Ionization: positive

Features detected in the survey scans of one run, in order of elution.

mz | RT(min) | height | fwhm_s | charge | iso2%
130.971 | 0.10 | 2.4e1 | 14 | - | -
107.957 | 0.13 | 9.1e0 | 4 | - | -
143.964 | 0.14 | 1.8e1 | 3 | - | -
118.946 | 0.16 | 8.7e0 | 3 | - | -
155.010 | 0.20 | 2.5e1 | 9 | - | -
185.989 | 0.25 | 1.0e1 | 2 | - | -
281.066 | 0.31 | 1.0e1 | 3 | - | -
182.983 | 0.32 | 1.1e1 | 5 | - | -
118.949 | 0.32 | 9.1e0 | 5 | - | -
155.010 | 0.34 | 2.2e1 | 7 | - | -
185.995 | 0.34 | 1.6e1 | 8 | - | -
140.968 | 0.34 | 8.1e0 | 4 | - | -
143.965 | 0.35 | 1.9e1 | 9 | - | -
139.967 | 0.35 | 1.4e1 | 7 | - | -
186.965 | 0.36 | 1.7e1 | 9 | - | -
128.956 | 0.38 | 2.2e1 | 4 | - | -
142.965 | 0.41 | 1.4e1 | 7 | - | -
220.052 | 0.41 | 8.1e0 | 2 | - | -
182.992 | 0.41 | 8.1e0 | 8 | - | -
143.961 | 0.42 | 1.6e1 | 8 | - | -
145.933 | 0.42 | 1.3e1 | 4 | - | -
155.006 | 0.44 | 2.8e1 | 4 | - | -
113.971 | 0.49 | 4.1e1 | 4 | - | -
201.017 | 0.50 | 1.3e1 | 5 | - | -
139.970 | 0.52 | 1.7e1 | 11 | - | -
113.968 | 0.57 | 4.5e1 | 10 | - | -
143.967 | 0.57 | 2.2e1 | 8 | - | -
118.949 | 0.62 | 1.1e1 | 9 | - | -
114.975 | 0.63 | 8.1e0 | 5 | - | -
130.976 | 0.65 | 1.6e1 | 4 | - | -
102.095 | 0.66 | 2.2e1 | 10 | - | -
112.116 | 0.66 | 9.1e0 | 3 | - | -
146.173 | 0.69 | 4.3e1 | 4 | - | -
117.948 | 0.70 | 3.4e1 | 3 | - | -
684.845 | 0.70 | 2.3e1 | 3 | - | -
113.018 | 0.70 | 1.8e1 | 5 | - | -
153.957 | 0.70 | 1.4e1 | 3 | - | -
497.915 | 0.71 | 5.9e1 | 4 | - | -
296.954 | 0.71 | 5.6e1 | 4 | - | -
584.905 | 0.71 | 5.4e1 | 3 | - | -
481.867 | 0.71 | 4.8e1 | 3 | - | -
499.913 | 0.71 | 4.2e1 | 3 | - | -
728.857 | 0.71 | 4.1e1 | 3 | - | -
726.876 | 0.71 | 3.9e1 | 2 | - | -
297.955 | 0.71 | 3.5e1 | 3 | - | -
482.870 | 0.71 | 3.2e1 | 4 | - | -
725.889 | 0.71 | 3.0e1 | 3 | - | -
105.009 | 0.71 | 2.9e1 | 5 | - | -
472.838 | 0.71 | 2.9e1 | 4 | - | -
567.860 | 0.71 | 2.6e1 | 3 | - | -
1015.766 | 0.71 | 1.8e1 | 3 | - | -
676.821 | 0.71 | 1.7e1 | 3 | - | -
828.802 | 0.71 | 1.5e1 | 3 | - | -
799.825 | 0.71 | 1.5e1 | 3 | - | -
496.918 | 0.72 | 5.6e1 | 3 | - | -
443.881 | 0.72 | 5.2e1 | 4 | - | -
147.056 | 0.72 | 5.1e1 | 5 | - | -
215.924 | 0.72 | 4.8e1 | 4 | - | -
189.104 | 0.72 | 4.4e1 | 4 | - | -
753.858 | 0.72 | 3.9e1 | 4 | - | -
757.861 | 0.72 | 3.5e1 | 4 | - | -
900.802 | 0.72 | 3.2e1 | 4 | - | -
110.314 | 0.72 | 2.9e1 | 3 | - | -
868.856 | 0.72 | 2.6e1 | 4 | - | -
930.779 | 0.72 | 2.3e1 | 3 | - | -
699.874 | 0.72 | 1.9e1 | 3 | - | -
685.837 | 0.72 | 1.7e1 | 3 | - | -
1128.785 | 0.72 | 1.3e1 | 3 | - | -
452.911 | 0.73 | 5.4e1 | 3 | - | -
529.870 | 0.73 | 4.8e1 | 4 | - | -
133.007 | 0.73 | 2.7e1 | 4 | - | -
115.991 | 0.73 | 2.5e1 | 4 | - | -
127.028 | 0.74 | 5.5e1 | 5 | - | -
152.044 | 0.74 | 2.9e1 | 4 | - | -
272.953 | 0.74 | 2.7e1 | 3 | - | -
759.841 | 0.74 | 1.8e1 | 4 | - | -
149.959 | 0.74 | 2.2e1 | 4 | - | -
196.887 | 0.84 | 3.8e1 | 2 | - | -
336.958 | 0.84 | 3.0e1 | 4 | - | -
223.982 | 0.85 | 4.2e1 | 3 | - | -
176.898 | 0.85 | 2.6e1 | 4 | - | -
131.059 | 0.85 | 5.5e1 | 4 | - | -
118.090 | 0.86 | 3.0e1 | 3 | - | -
252.985 | 0.87 | 4.9e1 | 4 | - | -
299.003 | 0.88 | 3.1e1 | 3 | - | -
197.013 | 0.89 | 5.8e1 | 2 | - | -
448.179 | 0.92 | 4.1e1 | 4 | - | -
259.093 | 0.92 | 3.7e1 | 2 | - | -
189.046 | 0.92 | 3.4e1 | 5 | - | -
157.018 | 0.92 | 3.3e1 | 4 | - | -
120.071 | 0.92 | 2.8e1 | 4 | - | -
690.202 | 0.93 | 5.6e1 | 2 | - | -
441.109 | 0.93 | 5.5e1 | 2 | - | -
504.216 | 0.93 | 4.3e1 | 3 | - | -
112.054 | 0.93 | 4.3e1 | 2 | - | -
576.115 | 0.93 | 3.9e1 | 3 | - | -
1409.449 | 0.93 | 3.9e1 | 2 | - | -
1227.385 | 0.93 | 3.0e1 | 3 | - | -
526.176 | 0.93 | 3.0e1 | 2 | - | -
143.042 | 0.93 | 2.7e1 | 3 | - | -
173.098 | 0.93 | 2.4e1 | 4 | - | -
133.065 | 0.94 | 5.7e1 | 5 | - | -
136.066 | 0.94 | 5.7e1 | 3 | - | -
451.057 | 0.94 | 2.3e1 | 5 | - | -
396.043 | 0.95 | 3.7e1 | 3 | - | -
645.176 | 0.95 | 3.2e1 | 3 | - | -
1545.401 | 0.95 | 2.7e1 | 3 | - | -
258.116 | 0.95 | 2.7e1 | 4 | - | -
455.021 | 0.96 | 5.3e1 | 8 | - | -
805.198 | 0.96 | 4.2e1 | 7 | - | -
837.145 | 0.96 | 2.9e1 | 3 | - | -
518.021 | 0.96 | 3.1e1 | 6 | - | -
314.979 | 0.96 | 1.8e1 | 6 | - | -
456.126 | 0.96 | 1.0e1 | 3 | - | -
169.020 | 0.97 | 5.6e1 | 4 | - | -
569.127 | 0.98 | 3.3e1 | 3 | - | -
501.044 | 1.01 | 4.1e1 | 8 | - | -
537.095 | 1.01 | 2.2e1 | 7 | - | -
212.855 | 1.01 | 1.7e1 | 4 | - | -
843.161 | 1.01 | 3.3e1 | 4 | - | -
174.902 | 1.01 | 2.2e1 | 4 | - | -
881.123 | 1.01 | 1.7e1 | 6 | - | -
490.198 | 1.02 | 4.4e1 | 4 | - | -
120.071 | 1.02 | 1.9e1 | 4 | - | -
462.194 | 1.02 | 1.3e1 | 4 | - | -
463.077 | 1.03 | 2.8e1 | 9 | - | -
145.054 | 1.03 | 1.6e1 | 8 | - | -
476.170 | 1.05 | 3.7e1 | 4 | - | -
396.047 | 1.05 | 3.6e1 | 6 | - | -
475.195 | 1.05 | 1.6e1 | 5 | - | -
325.123 | 1.06 | 1.6e1 | 4 | - | -
435.036 | 1.06 | 1.3e1 | 4 | - | -
127.043 | 1.07 | 3.2e1 | 6 | - | -
494.036 | 1.07 | 2.1e1 | 4 | - | -
141.963 | 1.07 | 1.5e1 | 4 | - | -
514.127 | 1.07 | 1.3e1 | 3 | - | -
143.039 | 1.08 | 1.4e1 | 6 | - | -
171.031 | 1.08 | 9.1e0 | 5 | - | -
210.945 | 1.09 | 2.4e1 | 6 | - | -
102.095 | 1.10 | 1.6e1 | 5 | - | -
130.053 | 1.11 | 5.4e1 | 3 | - | -
129.026 | 1.12 | 2.1e1 | 3 | - | -
189.047 | 1.12 | 2.0e1 | 6 | - | -
203.008 | 1.13 | 1.1e1 | 4 | - | -
102.064 | 1.14 | 1.5e1 | 5 | - | -
175.127 | 1.15 | 9.7e0 | 4 | - | -
131.042 | 1.17 | 9.1e0 | 3 | - | -
102.059 | 1.18 | 1.7e1 | 12 | - | -
558.097 | 1.18 | 1.1e1 | 6 | - | -
215.023 | 1.19 | 3.0e1 | 10 | - | -
230.997 | 1.20 | 4.3e1 | 7 | - | -
113.970 | 1.20 | 1.2e1 | 14 | - | -
102.097 | 1.20 | 9.1e0 | 4 | - | -
611.062 | 1.21 | 9.1e0 | 4 | - | -
383.080 | 1.22 | 5.3e1 | 5 | - | -
588.069 | 1.22 | 2.1e1 | 4 | - | -
105.115 | 1.22 | 1.2e1 | 5 | - | -
175.025 | 1.23 | 1.5e1 | 7 | - | -
139.010 | 1.23 | 4.2e1 | 6 | - | -
589.086 | 1.23 | 1.9e1 | 9 | - | -
147.083 | 1.24 | 4.1e1 | 10 | - | -
141.967 | 1.25 | 2.8e1 | 11 | - | -
134.051 | 1.25 | 1.8e1 | 7 | - | -
111.010 | 1.25 | 1.6e1 | 6 | - | -
158.965 | 1.25 | 1.0e1 | 3 | - | -
366.113 | 1.25 | 1.0e1 | 5 | - | -
438.991 | 1.26 | 1.5e1 | 5 | - | -
102.098 | 1.27 | 1.1e1 | 3 | - | -
335.967 | 1.28 | 1.6e1 | 3 | - | -
247.055 | 1.29 | 3.8e1 | 3 | - | -
143.045 | 1.29 | 1.5e1 | 4 | - | -
138.058 | 1.29 | 1.1e1 | 7 | - | -
127.044 | 1.29 | 2.1e1 | 9 | - | -
589.079 | 1.29 | 1.9e1 | 7 | - | -
406.002 | 1.29 | 1.1e1 | 7 | - | -
544.085 | 1.30 | 1.7e1 | 5 | - | -
101.026 | 1.31 | 1.8e1 | 3 | - | -
319.985 | 1.31 | 1.0e1 | 4 | - | -
516.139 | 1.31 | 9.1e0 | 3 | - | -
152.063 | 1.32 | 5.7e1 | 4 | - | -
460.217 | 1.32 | 4.5e1 | 5 | - | -
189.042 | 1.33 | 3.0e1 | 9 | - | -
261.067 | 1.34 | 4.7e1 | 5 | - | -
124.044 | 1.34 | 3.4e1 | 3 | - | -
115.043 | 1.34 | 2.5e1 | 11 | - | -
338.113 | 1.34 | 2.3e1 | 5 | - | -
278.045 | 1.34 | 2.3e1 | 4 | - | -
224.087 | 1.34 | 9.1e0 | 2 | - | -
163.067 | 1.34 | 8.1e0 | 4 | - | -
437.985 | 1.35 | 2.2e1 | 4 | - | -
231.002 | 1.36 | 3.6e1 | 4 | - | -
147.080 | 1.36 | 2.4e1 | 12 | - | -
383.092 | 1.36 | 1.5e1 | 4 | - | -
130.969 | 1.37 | 9.4e0 | 5 | - | -
453.980 | 1.39 | 1.4e1 | 7 | - | -
102.063 | 1.39 | 1.1e1 | 4 | - | -
113.971 | 1.40 | 2.1e1 | 7 | - | -
123.058 | 1.40 | 1.4e1 | 5 | - | -
118.086 | 1.41 | 1.4e1 | 9 | - | -
102.095 | 1.42 | 1.5e1 | 7 | - | -
